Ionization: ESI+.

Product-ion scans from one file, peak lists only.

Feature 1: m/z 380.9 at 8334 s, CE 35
Product m/z Rel. Int.
=======================
246.9       40
262.8       21
291.0       43
292.0       18
293.8       12
306.8       19
307.9       32
309.0       27
313.9       11
318.1       12
320.2       25
321.1       31
323.4       39
324.2       49
325.1       28
327.2       12
336.0       20
336.9       46
337.9       34
338.9       24
340.1       20
344.4       12
351.4       11
352.8       27
354.1       16
354.9       46
355.9       22
356.9       17
357.8       34
362.1       34
363.0       57
370.3       11
372.0       12
373.0       11
377.5       15
380.8       100

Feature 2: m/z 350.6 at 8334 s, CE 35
Product m/z Rel. Int.
=======================
259.9       21
263.0       14
275.1       13
275.8       19
276.9       19
277.7       24
278.9       19
280.5       21
288.1       18
289.9       25
291.0       15
291.9       14
293.0       20
293.9       18
305.7       100
306.9       47
307.8       24
309.0       48
311.3       11
321.9       31
322.8       21
323.9       45
324.8       25
326.1       15
326.8       78
328.0       30
331.2       17
332.1       52
332.9       21
339.6       14
340.8       25
341.9       14
344.7       15
345.5       13
347.7       12
350.9       36

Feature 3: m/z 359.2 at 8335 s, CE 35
Product m/z Rel. Int.
=======================
269.1       8
271.1       21
284.8       10
287.0       19
287.9       13
288.9       19
290.1       9
297.0       8
298.9       27
300.1       9
301.1       20
302.2       10
302.9       11
303.9       11
314.9       33
315.9       30
317.1       13
317.9       32
318.9       9
330.8       22
331.8       8
332.8       17
333.7       18
335.8       62
338.9       17
341.0       43
345.5       8
347.0       16
348.9       12
349.7       19
351.8       8
352.9       8
353.7       10
355.2       12
356.6       15
358.8       100

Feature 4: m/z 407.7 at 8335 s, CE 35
Product m/z Rel. Int.
=======================
262.2       10
277.1       9
303.0       9
316.9       18
317.9       100
319.0       11
320.6       16
322.6       12
331.0       10
332.9       17
334.0       21
334.8       17
335.6       54
336.7       10
345.1       12
346.0       11
347.6       13
348.2       17
350.1       14
351.0       17
362.8       47
363.8       41
364.9       26
365.9       32
366.8       11
378.7       12
379.9       27
381.1       14
381.9       18
383.1       9
383.7       19
384.4       35
388.9       39
389.8       33
397.8       16
407.8       53

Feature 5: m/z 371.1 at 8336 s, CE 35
Product m/z Rel. Int.
=======================
255.0       6
259.1       7
280.5       7
282.9       7
295.2       8
296.6       18
298.1       11
299.1       10
300.0       7
301.8       6
309.0       6
311.1       13
312.1       7
313.9       7
314.9       9
325.0       7
326.8       35
328.0       15
329.0       6
329.9       30
331.0       8
334.9       7
342.7       6
344.8       22
345.9       15
347.0       16
347.9       29
352.2       8
353.0       37
355.0       64
359.1       6
360.7       14
361.6       10
363.8       7
365.7       16
370.8       100

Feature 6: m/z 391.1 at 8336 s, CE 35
Product m/z Rel. Int.
=======================
229.8       9
274.9       12
300.9       33
303.1       9
306.9       9
317.0       9
317.9       19
318.9       29
319.8       11
323.4       13
331.0       23
332.0       23
333.2       22
337.5       11
340.2       9
345.9       16
346.8       100
347.9       56
349.0       19
350.0       55
351.0       15
362.8       27
363.7       14
364.7       42
365.8       26
366.8       13
367.8       81
373.0       84
373.9       17
376.1       10
377.2       14
379.0       22
383.9       10
385.5       11
386.7       13
388.2       14

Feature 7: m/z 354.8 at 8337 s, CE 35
Product m/z Rel. Int.
=======================
264.0       4
265.1       4
267.1       28
269.1       10
282.9       8
284.9       100
294.1       5
296.3       4
309.7       6
310.9       18
312.0       6
313.3       8
326.9       5
328.7       10
330.9       11
331.9       6
336.1       10
337.0       10
339.0       4
342.7       4
344.9       9
351.8       4
354.9       28

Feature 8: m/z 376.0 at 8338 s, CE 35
Product m/z Rel. Int.
=======================
247.0       28
256.9       14
288.0       13
288.8       13
300.9       26
302.0       22
302.9       29
303.9       14
306.0       22
309.1       13
315.0       13
316.0       55
317.7       16
318.8       14
319.6       15
330.3       14
331.2       31
332.0       91
332.8       39
333.8       19
334.7       31
347.7       36
348.9       19
349.8       36
350.9       21
352.2       43
352.8       23
357.2       34
358.0       43
359.2       13
362.9       14
363.7       25
366.0       14
366.9       19
370.4       13
375.7       100

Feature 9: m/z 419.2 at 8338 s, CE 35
Product m/z Rel. Int.
=======================
126.8       24
148.8       26
274.2       35
274.9       31
293.0       32
301.1       21
329.9       23
344.9       16
346.1       11
346.9       20
348.0       23
349.1       11
355.1       19
357.0       18
358.1       11
359.1       20
360.0       23
361.3       27
364.6       13
374.8       25
375.9       53
376.8       27
378.1       38
378.9       15
390.5       12
391.7       18
392.8       16
393.9       22
395.2       12
395.9       20
396.7       15
400.9       55
401.7       32
410.1       22
410.9       17
418.9       100

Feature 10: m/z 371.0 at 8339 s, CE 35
Product m/z Rel. Int.
=======================
239.9       11
278.4       11
282.0       12
283.2       14
294.8       10
296.7       13
298.9       13
299.8       21
300.8       16
310.2       40
311.0       17
314.0       14
315.0       12
317.3       12
325.8       15
327.0       50
328.0       31
329.0       38
329.8       36
344.0       15
344.9       24
345.9       13
347.3       38
348.0       33
352.2       25
352.9       55
355.1       35
359.1       13
360.6       14
361.6       20
363.7       10
365.3       15
365.9       22
367.2       12
368.0       11
371.0       100

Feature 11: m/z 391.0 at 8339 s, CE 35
Product m/z Rel. Int.
=======================
261.9       9
263.9       8
274.1       12
300.5       10
314.1       14
317.9       21
318.9       18
320.0       9
330.0       18
331.1       15
332.1       8
333.0       8
334.9       9
341.2       9
346.1       24
346.8       46
347.9       36
348.7       14
350.0       29
355.1       11
363.0       14
364.9       16
365.7       21
367.5       36
370.8       8
372.1       18
373.0       36
373.9       7
377.9       8
378.8       14
380.0       9
382.7       8
384.1       8
385.6       11
387.0       10
390.7       100

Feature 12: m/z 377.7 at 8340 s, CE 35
Product m/z Rel. Int.
=======================
248.1       11
260.0       11
261.0       10
286.8       17
288.9       20
291.8       15
301.0       30
303.5       32
305.1       30
306.0       13
307.6       20
309.9       12
314.9       11
317.1       20
318.2       23
319.1       17
321.0       17
322.1       29
332.8       99
333.9       100
334.9       25
335.9       71
336.8       15
349.1       14
350.0       25
350.9       24
351.8       27
353.0       30
353.7       46
354.8       13
359.0       59
360.0       29
364.7       13
367.7       10
373.1       12
377.9       42

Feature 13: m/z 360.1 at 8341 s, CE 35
Product m/z Rel. Int.
=======================
244.1       14
272.0       11
275.9       13
286.1       16
287.9       16
289.0       17
289.9       19
290.9       10
292.8       10
300.1       10
302.1       11
303.9       15
305.1       12
316.0       68
316.9       35
317.9       14
318.9       29
331.9       24
332.9       10
333.8       30
334.8       25
335.8       19
336.8       51
337.7       15
341.2       13
341.9       47
343.0       10
345.8       10
346.9       9
348.0       9
348.8       16
349.8       12
350.8       15
354.2       12
356.3       12
359.9       100

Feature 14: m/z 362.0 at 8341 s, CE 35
Product m/z Rel. Int.
=======================
245.0       12
273.1       10
274.9       11
277.9       11
287.0       9
288.0       20
288.7       13
289.9       40
290.8       13
291.9       11
296.0       10
298.0       12
302.2       10
304.1       13
305.6       16
306.3       10
316.2       10
317.0       32
318.0       100
318.9       59
320.8       19
333.9       26
334.7       21
335.8       44
336.9       16
338.0       24
338.7       27
343.3       19
344.0       36
349.6       10
350.9       19
352.0       11
353.4       24
356.8       24
359.1       17
361.8       73

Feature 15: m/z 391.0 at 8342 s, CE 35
Product m/z Rel. Int.
=======================
262.0       18
272.2       8
274.0       8
300.9       8
306.0       7
314.3       9
316.6       9
317.9       28
318.9       13
319.9       16
326.2       15
327.0       7
329.0       14
330.1       19
331.0       20
332.1       11
346.1       29
347.0       35
347.9       19
348.9       7
349.8       24
350.8       7
363.0       9
364.0       7
364.9       12
365.8       11
367.1       9
367.9       22
372.2       23
373.1       37
378.8       8
381.0       8
385.5       14
387.9       7
389.0       7
390.7       100

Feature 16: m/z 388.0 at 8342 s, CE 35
Product m/z Rel. Int.
=======================
252.9       9
258.9       12
269.0       11
270.8       12
272.1       10
299.9       12
313.9       10
315.9       22
317.1       9
318.9       9
321.1       9
323.5       11
326.0       10
327.9       11
329.9       14
331.0       9
335.9       10
343.9       50
344.8       31
346.2       29
346.9       33
358.8       10
360.0       15
361.0       9
361.8       21
363.1       13
364.7       47
365.7       12
367.1       10
369.9       44
377.3       16
378.7       23
380.8       10
382.5       19
383.8       20
387.8       100

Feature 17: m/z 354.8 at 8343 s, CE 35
Product m/z Rel. Int.
=======================
264.1       4
265.0       4
267.1       22
269.0       5
284.9       100
296.9       3
298.9       3
310.2       10
310.9       15
311.9       6
312.7       4
327.0       6
328.0       6
328.7       9
330.9       7
331.8       7
336.1       8
337.0       11
339.1       8
344.7       11
347.7       4
354.9       18

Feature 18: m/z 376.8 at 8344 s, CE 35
Product m/z Rel. Int.
=======================
248.2       16
285.9       17
286.9       19
287.9       18
289.0       15
301.9       37
303.1       21
304.0       31
304.8       21
311.8       18
313.9       13
315.0       13
315.9       16
317.0       31
317.8       26
318.9       31
320.0       13
328.0       14
332.0       100
332.9       78
333.9       25
334.9       21
336.1       24
338.8       13
347.8       34
348.8       18
349.6       21
350.7       32
351.6       14
352.8       52
354.0       23
357.9       74
359.0       23
365.0       13
371.9       13
376.8       71

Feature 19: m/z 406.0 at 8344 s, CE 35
Product m/z Rel. Int.
=======================
290.9       12
315.2       13
315.9       20
316.9       28
317.9       14
319.0       12
333.2       28
333.8       26
334.6       24
335.5       10
336.2       14
342.1       10
344.1       12
345.1       20
346.0       22
348.0       20
348.9       23
349.9       17
351.4       14
361.3       33
362.0       55
363.0       41
364.0       26
364.8       32
378.0       23
379.5       25
380.7       24
381.8       37
382.8       33
387.1       45
388.1       98
393.5       15
396.8       20
399.3       10
403.9       10
405.9       100

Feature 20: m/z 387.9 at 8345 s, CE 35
Product m/z Rel. Int.
=======================
253.2       24
259.0       19
268.8       18
270.9       18
299.9       18
311.2       20
312.6       19
314.0       32
315.0       25
315.9       45
316.9       33
319.8       18
320.9       18
321.9       16
325.4       17
327.6       39
328.3       18
329.3       20
330.0       18
332.7       18
333.4       19
343.0       47
344.0       66
345.7       16
346.5       51
347.1       25
360.0       18
361.2       60
362.0       46
364.9       59
369.1       47
369.8       43
377.7       23
378.6       36
384.3       20
388.0       100

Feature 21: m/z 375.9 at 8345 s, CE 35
Product m/z Rel. Int.
=======================
246.9       35
248.9       15
257.0       23
258.0       14
262.8       16
264.6       14
301.9       26
302.9       27
303.8       22
304.9       18
305.7       15
311.8       31
313.2       14
315.2       16
316.1       60
317.1       18
318.2       16
331.0       62
331.9       100
332.9       50
334.0       35
334.9       40
343.0       15
347.0       28
348.2       26
349.2       17
349.9       46
350.8       27
351.9       24
352.8       36
357.0       28
358.0       44
358.9       40
361.3       20
365.5       14
375.9       100

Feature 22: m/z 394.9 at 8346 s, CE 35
Product m/z Rel. Int.
=======================
260.6       19
304.0       21
305.0       21
307.9       25
319.0       42
319.9       41
322.0       25
322.9       42
330.2       27
332.1       20
333.0       19
334.0       21
335.0       38
336.0       18
337.8       53
338.8       30
350.2       32
350.9       68
352.0       61
353.0       39
354.1       27
366.9       38
367.8       25
369.0       51
369.9       27
370.8       21
371.7       26
375.9       49
377.0       100
379.5       17
382.8       22
385.2       44
386.1       26
389.9       18
391.3       21
394.8       79

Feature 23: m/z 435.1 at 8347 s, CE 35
Product m/z Rel. Int.
=======================
210.9       18
320.9       30
323.0       91
324.9       28
344.5       25
349.6       12
353.1       13
360.8       28
362.0       28
362.7       41
364.0       18
364.7       20
368.8       12
370.5       16
373.1       20
375.0       17
376.0       25
377.1       14
378.4       15
379.0       13
380.9       17
390.8       53
391.9       35
392.8       18
393.9       41
394.8       12
404.4       15
406.5       28
407.8       17
408.7       42
409.6       19
411.6       74
416.1       17
417.0       100
426.1       42
434.9       62

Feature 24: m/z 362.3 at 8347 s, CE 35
Product m/z Rel. Int.
=======================
272.1       7
285.8       7
287.9       25
288.9       8
289.9       19
291.0       9
292.0       11
299.5       9
300.8       7
301.9       9
303.2       7
304.0       17
305.2       10
305.9       14
316.8       11
317.8       100
318.8       60
319.9       15
320.9       17
323.4       9
333.7       17
335.0       15
335.8       26
336.7       22
337.9       8
338.9       37
339.7       8
343.5       9
344.1       43
349.0       8
351.9       13
353.0       14
353.9       7
356.7       8
357.8       10
359.0       7

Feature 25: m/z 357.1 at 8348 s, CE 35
Product m/z Rel. Int.
=======================
244.3       7
268.9       28
271.2       10
282.9       11
284.9       39
286.0       33
286.9       98
296.4       8
297.1       12
299.2       7
301.1       11
302.0       14
304.9       8
312.0       11
313.0       35
314.0       18
315.0       13
315.8       24
316.8       9
317.8       8
328.8       17
329.6       12
330.7       28
331.8       12
332.9       11
334.0       20
338.9       40
345.3       16
346.6       20
347.7       18
348.8       12
351.7       22
353.1       9
353.9       8
354.9       10
357.0       100

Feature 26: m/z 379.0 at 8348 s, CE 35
Product m/z Rel. Int.
=======================
248.0       16
248.9       15
260.9       16
264.7       18
265.8       13
288.9       23
290.3       15
291.6       23
304.6       23
305.9       15
306.8       20
307.9       22
317.1       14
318.5       18
319.2       19
320.0       15
322.0       77
323.1       71
327.0       15
333.9       48
335.0       100
335.9       39
336.8       36
337.8       28
346.2       12
352.9       53
353.8       16
354.9       22
355.8       33
359.4       16
360.5       36
361.1       47
366.6       18
369.9       17
373.8       15
378.7       100

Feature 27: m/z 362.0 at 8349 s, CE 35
Product m/z Rel. Int.
=======================
235.0       7
244.1       7
245.1       15
273.3       8
287.5       15
288.8       23
289.9       21
290.8       12
292.9       7
298.1       9
300.3       9
301.1       7
302.1       8
304.1       15
306.1       18
317.0       53
317.9       100
318.9       55
319.8       10
320.9       28
321.8       9
333.7       11
334.8       14
335.8       30
336.8       24
338.2       14
338.9       12
343.2       21
344.0       45
348.9       10
349.7       8
350.5       7
352.7       13
356.8       15
358.1       11
361.7       81

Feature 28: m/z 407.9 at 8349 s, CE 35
Product m/z Rel. Int.
=======================
262.9       6
317.3       9
317.9       100
318.8       19
323.0       6
333.0       8
333.9       8
334.8       10
335.6       36
337.6       6
338.8       16
343.6       7
346.8       12
348.1       11
348.9       14
349.9       10
351.9       9
356.7       6
363.0       17
363.9       19
364.9       19
365.7       9
366.8       13
379.8       25
381.8       15
382.7       19
383.8       14
384.5       21
389.2       11
390.0       24
395.4       8
396.2       13
397.4       8
398.2       10
400.6       7
407.7       66

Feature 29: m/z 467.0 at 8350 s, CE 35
Product m/z Rel. Int.
=======================
365.2       14
373.1       21
376.2       12
377.1       21
379.7       14
380.9       16
382.4       15
390.9       21
392.2       22
393.0       22
394.2       44
395.0       13
397.2       28
399.7       22
407.0       28
407.8       28
408.9       17
410.0       26
411.8       21
412.8       12
413.9       12
421.6       18
422.8       100
423.9       59
425.8       36
434.8       16
440.6       30
441.8       23
443.0       15
443.7       33
449.0       97
450.0       12
454.8       14
457.6       41
458.7       15
466.9       95

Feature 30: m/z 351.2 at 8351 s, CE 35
Product m/z Rel. Int.
=======================
233.1       9
262.9       10
272.8       13
275.1       22
277.0       17
280.8       9
281.8       12
289.9       11
291.0       16
292.9       18
294.1       24
295.1       12
304.7       9
306.2       27
306.9       87
307.9       68
309.0       25
309.9       34
310.8       10
322.8       40
324.8       54
325.7       29
326.8       9
327.8       100
333.0       64
334.0       15
336.2       9
337.8       9
339.7       9
340.7       13
341.9       26
346.0       12
346.8       9
348.1       11
349.0       15
351.0       98

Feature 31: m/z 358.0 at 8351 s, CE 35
Product m/z Rel. Int.
=======================
114.9       42
132.9       30
226.9       16
244.6       18
245.2       53
268.0       12
270.0       15
272.1       11
282.1       21
283.3       17
285.0       13
285.7       16
286.9       75
287.8       40
291.1       14
297.1       12
300.8       12
301.8       13
313.2       15
313.9       43
315.0       16
316.0       42
316.8       38
317.9       17
330.1       21
331.0       20
332.0       23
334.5       72
339.1       31
340.2       31
345.4       20
347.9       13
348.6       14
352.3       21
355.0       21
357.9       100

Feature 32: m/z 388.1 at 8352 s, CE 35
Product m/z Rel. Int.
=======================
253.3       20
271.0       27
298.0       12
306.6       12
311.1       13
313.3       15
316.0       24
317.0       19
318.1       11
318.9       29
327.9       19
328.9       15
330.1       11
330.9       19
343.0       18
343.9       68
344.8       26
346.1       27
346.9       30
348.1       11
349.0       12
352.4       11
362.0       61
362.7       14
364.6       67
368.1       13
369.2       25
370.1       53
376.9       13
378.2       13
379.0       11
379.8       17
382.7       17
383.6       19
385.1       25
388.0       100

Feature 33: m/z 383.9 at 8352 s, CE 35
Product m/z Rel. Int.
=======================
271.0       9
280.3       8
293.2       22
296.1       9
297.9       9
309.2       15
310.0       13
312.0       17
315.9       8
320.0       10
324.2       21
327.0       21
328.2       19
330.7       9
333.7       9
339.2       19
339.9       26
341.0       16
342.2       34
343.1       11
343.9       11
355.9       9
356.8       13
357.8       37
358.8       12
360.0       40
360.9       15
365.3       17
366.1       43
371.6       11
372.8       10
374.5       18
377.8       9
379.9       9
381.5       8
384.0       100

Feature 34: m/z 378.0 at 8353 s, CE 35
Product m/z Rel. Int.
=======================
248.1       23
259.9       8
265.8       13
287.6       13
288.9       8
289.8       18
301.2       14
303.8       26
304.9       22
305.8       18
307.3       9
308.3       10
316.8       12
318.0       15
318.8       11
320.1       9
320.9       25
322.0       45
323.9       13
332.9       39
333.8       88
334.9       29
335.9       10
336.9       12
349.7       24
351.8       28
352.8       13
354.9       23
359.2       19
360.0       28
363.0       10
365.5       18
367.4       11
368.4       18
375.7       9
377.9       100

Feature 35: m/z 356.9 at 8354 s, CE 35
Product m/z Rel. Int.
=======================
267.1       12
268.1       27
269.0       11
270.0       12
271.0       8
284.3       10
285.1       59
285.9       100
287.0       62
292.2       7
296.1       15
296.8       7
297.9       8
298.8       7
300.2       7
301.9       7
312.1       8
312.9       31
313.9       16
315.3       19
316.0       11
329.1       7
330.9       24
331.9       11
333.0       16
333.8       14
338.1       19
339.0       23
340.2       9
345.8       9
347.4       7
348.1       12
351.2       7
353.2       12
354.2       9
356.6       77

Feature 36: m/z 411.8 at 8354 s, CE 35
Product m/z Rel. Int.
=======================
321.0       11
322.0       9
323.8       9
327.0       6
335.1       8
338.0       12
338.9       14
339.9       15
341.1       8
344.7       9
346.5       7
349.2       9
350.0       14
350.9       14
352.1       13
353.8       8
355.9       8
367.1       47
367.8       100
368.9       55
369.9       54
371.0       6
383.0       15
384.1       12
385.0       29
385.7       67
386.5       17
387.8       55
392.9       43
394.0       23
395.8       9
402.1       23
403.1       6
404.4       12
410.0       9
411.7       44

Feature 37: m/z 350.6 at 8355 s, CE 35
Product m/z Rel. Int.
=======================
232.6       17
244.0       16
259.9       16
261.2       19
262.0       31
274.0       14
276.0       39
277.9       16
278.9       19
279.7       15
280.8       22
283.0       13
290.0       31
291.0       31
292.0       25
292.9       17
293.8       28
297.1       19
305.2       23
305.9       100
307.0       55
307.9       17
309.0       62
322.1       37
322.9       25
324.0       38
324.8       35
326.7       96
327.9       55
332.1       79
333.2       16
341.0       36
344.6       26
346.7       20
347.6       22
350.9       69

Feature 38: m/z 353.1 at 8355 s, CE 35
Product m/z Rel. Int.
=======================
263.0       7
264.7       8
276.9       21
278.1       11
278.9       12
282.1       100
283.1       23
288.9       9
291.0       8
291.9       9
293.2       25
294.3       11
295.8       8
296.8       10
308.1       22
308.9       79
309.9       23
310.9       22
312.0       38
312.9       11
324.8       23
325.9       13
326.9       33
327.9       34
329.1       18
329.9       94
330.9       8
334.9       69
339.2       12
341.0       11
343.9       32
344.8       12
346.1       14
347.6       32
348.4       9
350.1       11

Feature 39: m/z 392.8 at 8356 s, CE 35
Product m/z Rel. Int.
=======================
148.9       100
149.9       91
167.0       22
261.8       27
273.9       43
279.1       25
280.1       68
302.1       32
302.9       52
305.1       34
316.1       32
318.2       45
318.9       36
320.1       22
320.7       48
321.9       22
323.0       22
328.0       21
332.1       39
332.9       22
333.9       18
335.9       56
337.0       29
347.8       93
348.9       71
349.9       54
351.0       62
351.9       42
364.7       21
365.9       26
366.8       26
368.3       28
374.1       76
374.9       58
385.2       22
393.0       85

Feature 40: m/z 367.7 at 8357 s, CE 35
Product m/z Rel. Int.
=======================
244.9       20
246.9       18
277.0       14
278.0       18
279.0       14
279.9       22
291.0       15
293.0       16
294.0       17
294.8       24
295.8       19
296.7       18
297.7       29
301.0       16
307.0       15
308.3       42
311.1       23
315.8       17
321.8       14
323.0       79
323.9       78
325.2       30
325.9       59
327.0       21
339.1       15
340.4       38
342.0       28
343.9       73
344.8       18
349.0       100
350.0       32
361.6       17
362.9       31
364.7       17
365.6       16
367.8       77
